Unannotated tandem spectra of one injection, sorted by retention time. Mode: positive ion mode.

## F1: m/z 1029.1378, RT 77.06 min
516.3974|61
605.7662|63
607.0060|76
776.6754|72
841.3779|70
872.9474|62
931.5087|70
940.0226|91
944.5989|86
969.2208|123
970.1833|67
971.1243|254
983.6344|111
997.5636|74
999.2379|114
1000.3125|76
1011.1552|1000
1012.3826|688

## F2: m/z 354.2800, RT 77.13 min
103.0751|1000
118.1223|172
119.0700|46
163.1323|48

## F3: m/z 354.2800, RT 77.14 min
175.1601|1000
337.3801|484

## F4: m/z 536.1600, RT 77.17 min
149.0445|355
167.0550|146
221.0835|103
223.0629|81
239.0942|68
281.0504|582
299.0609|1000
320.9185|122
341.0162|77
344.9754|115
358.8417|68
359.0271|185
415.0352|570
417.8557|332
451.8608|103
476.7574|111
476.8689|836
503.1053|127

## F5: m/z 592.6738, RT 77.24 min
591.6622|636
591.8155|6
592.2116|6
592.3420|7
592.3842|7
592.4268|7
592.4709|7
592.5156|8
592.6734|1000
592.8253|7
592.8580|6
592.9089|6
592.9473|6
592.9962|5
593.0849|5

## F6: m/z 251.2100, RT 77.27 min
111.1365|62
112.1412|87
116.9747|200
117.9075|92
123.1568|73
138.1361|218
139.1449|462
158.9733|47
169.2012|66
175.1005|181
181.1690|112
205.2166|95
207.1683|66
208.7567|175
210.1904|96
219.2451|45
223.2698|127
234.2834|1000

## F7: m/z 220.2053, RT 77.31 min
81.0578|232
101.8502|143
122.9759|271
134.1709|721
149.1281|132
149.8307|429
152.0265|575
159.1677|187
182.0696|126
189.1322|99
192.1289|1000
203.9543|338
205.2488|332

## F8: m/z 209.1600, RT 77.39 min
149.0947|639
150.1175|40
152.1960|177
167.1158|331
191.0991|1000
192.0426|125

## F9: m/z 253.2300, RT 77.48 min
112.0867|60
141.9553|89
164.0506|88
166.1867|161
179.0408|89
182.1571|305
183.1776|41
195.2109|587
197.1705|93
210.9980|1000
217.2321|82

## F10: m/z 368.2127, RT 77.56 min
132.1745|1000
308.3418|52
310.2758|54
350.3565|200
351.3325|94

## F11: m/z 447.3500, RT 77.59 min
141.1090|697
149.0359|104
235.2489|125
289.2111|1000
303.3376|41
307.3169|291
387.3008|88
389.1804|84
411.6552|46
429.5280|394
430.4816|80
431.2484|427

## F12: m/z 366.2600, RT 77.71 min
154.1969|144
225.2034|52
236.9853|45
240.2618|57
249.9529|72
252.3015|51
264.0947|45
282.3416|86
288.3387|69
306.3459|256
307.3838|78
309.3029|66
320.3565|83
322.2646|143
325.2701|47
336.6533|64
348.4258|1000

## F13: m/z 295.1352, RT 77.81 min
137.1599|384
139.0361|135
161.1909|113
173.8161|209
178.2246|497
205.2555|140
219.2457|148
220.2805|1000
232.2590|113
249.2471|233
251.2658|119
253.2856|552

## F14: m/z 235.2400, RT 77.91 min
121.1227|42
132.1620|547
138.1088|1000
139.0808|88
176.2258|61
193.1920|632
217.2578|696

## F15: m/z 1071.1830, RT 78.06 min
449.4930|127
547.0579|153
593.5077|110
756.8795|124
765.4274|127
772.9058|126
785.0364|110
839.9124|189
877.7795|117
986.0015|503
986.8142|277
1008.1135|175
1026.1005|118
1027.2347|232
1028.7323|158
1052.7744|204
1053.5276|1000
1054.4320|932

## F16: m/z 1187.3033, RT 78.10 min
628.7419|388
658.0378|279
824.8718|284
837.9983|256
861.6509|308
867.7712|296
876.2516|311
905.3455|258
1023.8212|256
1043.7064|252
1052.5173|266
1102.3490|336
1127.4117|1000
1128.1498|712
1142.3610|254
1145.5760|253
1148.8928|342
1169.9911|782

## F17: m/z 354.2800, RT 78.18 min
103.0983|1000
118.1289|251
175.1444|647
337.3575|340

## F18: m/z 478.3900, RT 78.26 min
102.1275|85
304.9036|141
322.9137|331
360.8378|264
418.8544|232
419.8511|1000

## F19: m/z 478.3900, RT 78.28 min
308.2825|47
357.3249|59
360.0873|69
361.2358|87
393.2999|185
394.3200|61
405.8856|74
414.7874|53
417.6810|110
420.7321|193
421.6888|50
426.2745|41
435.0707|57
437.3490|63
460.4635|1000

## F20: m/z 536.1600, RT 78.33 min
149.0446|368
167.0551|144
221.0838|95
223.0629|90
281.0506|550
299.0612|1000
320.9191|100
341.0170|83
344.9751|118
358.8430|67
359.0278|160
415.0355|541
417.8563|288
434.8594|67
451.8622|97
476.7576|68
476.8694|798
503.1064|99

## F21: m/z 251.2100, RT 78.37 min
152.1545|88
153.1964|294
169.1555|54
175.1497|135
178.2028|95
179.2197|641
180.1733|231
191.1979|373
193.2382|364
194.2204|937
195.2469|68
209.2313|208
233.2256|1000
234.2890|535

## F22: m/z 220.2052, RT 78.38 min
77.9343|67
83.0129|57
123.1275|201
136.1782|57
138.1025|322
161.1862|564
162.1912|227
163.1677|1000
164.1609|711
178.2061|465
179.2159|114
184.1348|48
192.1772|214
208.1624|177
212.1060|47

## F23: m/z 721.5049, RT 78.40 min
184.1459|600
537.7218|208
580.8534|256
595.6162|373
597.6776|577
606.7007|130
636.3467|196
637.2760|144
661.6284|463
662.6356|220
663.9110|142
664.8118|176
677.7389|198
685.2606|197
686.4260|168
703.0667|745
703.9319|1000
704.8624|401

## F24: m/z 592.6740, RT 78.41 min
591.6616|629
592.2532|5
592.2977|6
592.3860|7
592.4251|6
592.4725|8
592.5131|7
592.6729|1000
592.8229|5
592.8631|6
592.9058|5
592.9511|6

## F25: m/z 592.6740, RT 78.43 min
532.6536|300
533.5541|228
534.5493|259
574.6189|952
575.5885|1000

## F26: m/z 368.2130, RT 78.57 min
138.8717|208
175.2137|265
208.2642|308
209.2670|286
253.2462|473
283.2834|260
285.2875|370
296.3645|215
298.6997|249
309.3354|530
310.3558|1000
312.7585|310
324.3975|221
326.3786|465
331.6553|318
338.2011|344
347.0996|248
349.3899|446

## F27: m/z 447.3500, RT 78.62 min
99.1220|228
141.1454|945
263.1942|41
289.3186|1000
289.9197|63
307.3726|543
308.1167|46
335.3602|51
387.3111|223
388.2957|58
389.4180|173
390.4722|50
403.4741|53
411.7747|68
429.6781|602
430.6815|209
431.3188|493
438.8123|45

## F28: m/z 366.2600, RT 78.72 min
154.1879|140
162.1444|42
251.2753|41
264.3175|44
303.1942|40
305.3599|52
306.3659|272
307.2797|77
308.2918|209
309.2159|49
320.3464|117
321.1629|41
324.1749|117
330.2946|72
331.3602|100
348.3608|1000
349.4136|459
358.6549|52

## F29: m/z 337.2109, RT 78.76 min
179.1645|122
189.2438|64
199.2358|77
237.2989|57
249.2521|84
253.1435|62
262.1311|59
263.2894|101
275.1589|41
277.2891|294
279.2429|187
291.2816|82
293.2299|58
309.3417|51
319.3571|1000
320.3396|218

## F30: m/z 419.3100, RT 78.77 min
149.0228|508
360.8376|1000
378.8477|47

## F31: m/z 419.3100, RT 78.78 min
149.1137|168
273.8230|50
275.2103|1000
276.1185|42
293.2957|285
359.2757|101
363.4235|69
383.6811|55
402.4907|74

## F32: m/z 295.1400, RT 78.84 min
178.2042|98
178.9755|70
180.2219|351
181.2350|199
238.2631|1000
239.2533|68
249.2809|53
253.2399|143
267.3213|41
278.3376|525

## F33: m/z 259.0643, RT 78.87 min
140.0805|50
141.1109|116
151.9022|50
162.2031|902
185.1941|1000
198.2157|536
199.2021|615
202.2056|261
211.2139|87
214.2146|108
216.1504|90
217.1873|379
218.1857|60
229.2665|605
231.2709|260
232.2517|47
241.2289|807
242.2294|443

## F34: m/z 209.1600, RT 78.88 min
138.0503|47
149.1453|976
151.1437|108
163.2047|48
191.1712|1000
192.1282|143

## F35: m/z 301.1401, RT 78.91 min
78.9148|50
81.0726|64
127.1072|87
135.0650|40
139.1714|41
171.0258|59
179.1333|65
227.1912|73
243.2783|131
244.2949|357
245.1352|43
249.8452|62
255.2982|424
256.2968|50
259.3080|302
266.3358|111
283.3391|1000
284.2943|528

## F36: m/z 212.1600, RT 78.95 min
110.8725|135
115.9394|208
122.1328|105
124.1650|425
127.1678|1000
130.0923|102
135.1550|381
150.1917|542
151.1134|286
167.2110|171
169.0339|134
184.0392|114

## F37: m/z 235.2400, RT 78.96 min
132.1699|291
138.1113|951
139.0443|42
152.1921|101
178.2091|1000
179.1003|91
180.1968|48
189.1996|61
193.0858|498
193.8346|65
217.2311|515
218.1645|131

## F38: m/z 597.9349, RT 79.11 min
255.2497|129
371.4539|135
513.4026|390
521.5610|198
537.9194|551
539.2195|296
539.9564|117
540.7169|103
541.5247|142
552.4491|103
554.6399|193
561.5331|85
562.7491|253
569.3295|128
579.5797|763
580.6345|1000
581.6614|600
589.3968|94

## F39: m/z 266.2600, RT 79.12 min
151.1994|136
152.1942|182
181.1465|78
206.2116|72
209.2541|1000
210.1833|73
249.3113|173

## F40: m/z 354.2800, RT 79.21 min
103.1344|1000
175.1940|698

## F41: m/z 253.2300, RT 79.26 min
139.1846|212
154.1793|356
178.2296|192
182.0473|70
193.2188|120
195.1915|143
196.2484|1000
211.1999|219
236.2899|710

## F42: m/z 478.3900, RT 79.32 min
102.1275|48
304.9034|136
322.9136|305
359.8397|42
360.8377|250
418.8546|181
419.8512|1000

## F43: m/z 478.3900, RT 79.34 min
337.3641|164
361.1126|117
365.2747|96
379.4394|112
394.2281|108
404.4055|111
418.1518|258
419.1647|255
420.3396|462
421.3848|167
434.3504|141
436.6831|126
442.7091|104
459.6591|356
460.5202|1000
461.4715|762
462.4498|96
469.5477|117

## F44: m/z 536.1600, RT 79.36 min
149.0446|383
167.0552|134
221.0835|76
223.0629|81
281.0505|527
299.0611|1000
320.9185|137
322.9138|57
341.0169|60
344.9751|119
358.8434|66
359.0275|153
415.0355|536
417.8559|360
434.8585|72
451.8614|98
476.8692|783
503.1058|97

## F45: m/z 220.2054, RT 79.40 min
99.0450|48
104.0681|104
129.1572|61
156.1543|49
160.1583|1000
161.0169|161
162.1093|70
205.2569|55
205.8749|47

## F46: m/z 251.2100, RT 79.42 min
124.0896|1000
125.0789|85
137.1393|67
138.1590|273
175.0422|161
176.0090|98
190.2184|65
191.2384|573
192.1461|144
195.9926|67
209.1899|262
210.0667|69

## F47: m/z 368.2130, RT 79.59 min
239.1302|47
255.2870|53
264.2418|47
269.3193|62
272.2648|62
279.2722|51
282.0180|72
307.3607|48
308.3752|345
310.3693|186
311.2538|54
312.3582|60
340.3911|127
350.4089|1000
351.3958|553

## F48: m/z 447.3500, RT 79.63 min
85.1160|204
99.1078|173
141.1185|656
149.1591|63
235.2554|126
288.1805|92
289.2243|1000
307.2710|414
387.3699|80
389.2821|77
429.4571|288
430.3463|74
431.2562|445

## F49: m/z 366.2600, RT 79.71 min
106.9160|182
107.9659|202
109.1008|195
123.1157|236
137.1263|180
137.9839|218
154.1200|1000
173.1660|155
268.3001|203
284.2982|176
299.0148|179
318.7659|161

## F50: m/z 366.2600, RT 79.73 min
248.2934|89
281.3101|47
282.2392|105
292.2661|51
295.1915|43
305.2501|57
306.3355|418
307.2379|155
309.2317|198
310.0983|58
321.3894|213
324.3630|157
331.3733|161
348.3883|1000
356.9767|49
357.7978|47
364.0895|59

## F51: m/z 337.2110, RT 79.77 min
108.1281|339
164.1172|254
166.2179|456
167.1631|308
169.2189|618
178.9966|1000
185.1808|441
197.2035|463
222.1861|379
253.2104|800
281.3443|320
302.3545|569
322.0502|600

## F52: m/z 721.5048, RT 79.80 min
441.4450|134
580.7582|238
595.5817|602
597.6924|592
606.7758|287
633.5770|181
636.1295|379
660.8235|209
661.7139|307
662.8688|240
663.7209|273
677.7290|230
685.0061|189
685.7449|234
686.8147|154
703.0254|441
703.9303|1000
704.7554|457

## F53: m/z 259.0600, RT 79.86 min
129.1367|126
140.8515|66
142.1889|77
162.1634|1000
175.2095|103
185.2108|805
185.9004|157
199.2556|547
200.2311|164
201.2032|135
213.2694|121
217.2111|194
223.0474|109
229.2232|600
230.0711|112
231.2081|127
241.2822|976
242.2723|332

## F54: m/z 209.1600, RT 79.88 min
149.0671|574
153.1671|41
167.1034|310
191.1154|1000
192.0370|119

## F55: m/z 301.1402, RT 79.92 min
74.0471|181
120.1345|190
180.1822|170
183.9089|140
201.2190|135
203.0222|223
223.8651|123
225.1953|175
227.2279|289
231.2891|134
232.2742|122
240.2930|376
243.1939|364
245.2914|1000
260.8145|96
266.2637|274
271.2099|100
286.1704|147

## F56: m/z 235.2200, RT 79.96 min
138.1652|1000
153.1859|261
165.1896|115
176.2133|58
193.1324|583

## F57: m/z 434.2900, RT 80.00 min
99.0868|91
276.3343|150
321.0830|175
323.0872|444
324.1886|163
325.1692|134
333.8351|85
335.3595|213
349.0294|191
374.4313|352
375.4500|85
376.3705|161
377.3830|91
391.3509|88
398.3772|91
399.4015|125
416.4622|1000
417.4937|695

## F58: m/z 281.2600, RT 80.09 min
123.1047|63
127.1590|80
138.1775|98
151.1493|176
166.2104|358
169.0618|330
183.2123|184
205.2631|339
207.2470|1000
210.2127|76
221.2665|471
225.2730|75
236.2558|96
239.1777|234
245.2834|344
246.0400|114
253.2596|132
265.1494|67

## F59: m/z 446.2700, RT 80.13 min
361.2695|49
387.3232|43
388.4012|224
402.3504|90
404.3319|62
411.3702|40
416.1976|45
428.0225|140
428.7386|321
429.5274|385
430.2891|1000
430.9952|44

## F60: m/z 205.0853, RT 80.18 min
102.8543|111
121.1496|148
147.0558|66
149.1051|1000
162.0083|97
188.2383|556

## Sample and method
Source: Homo sapiens
Mass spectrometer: LTQ Orbitrap Velos
Method: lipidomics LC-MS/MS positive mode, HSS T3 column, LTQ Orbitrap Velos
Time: 12 h
Treatment: icMERS-CoV infection
Material: primary human airway epithelial cells
Data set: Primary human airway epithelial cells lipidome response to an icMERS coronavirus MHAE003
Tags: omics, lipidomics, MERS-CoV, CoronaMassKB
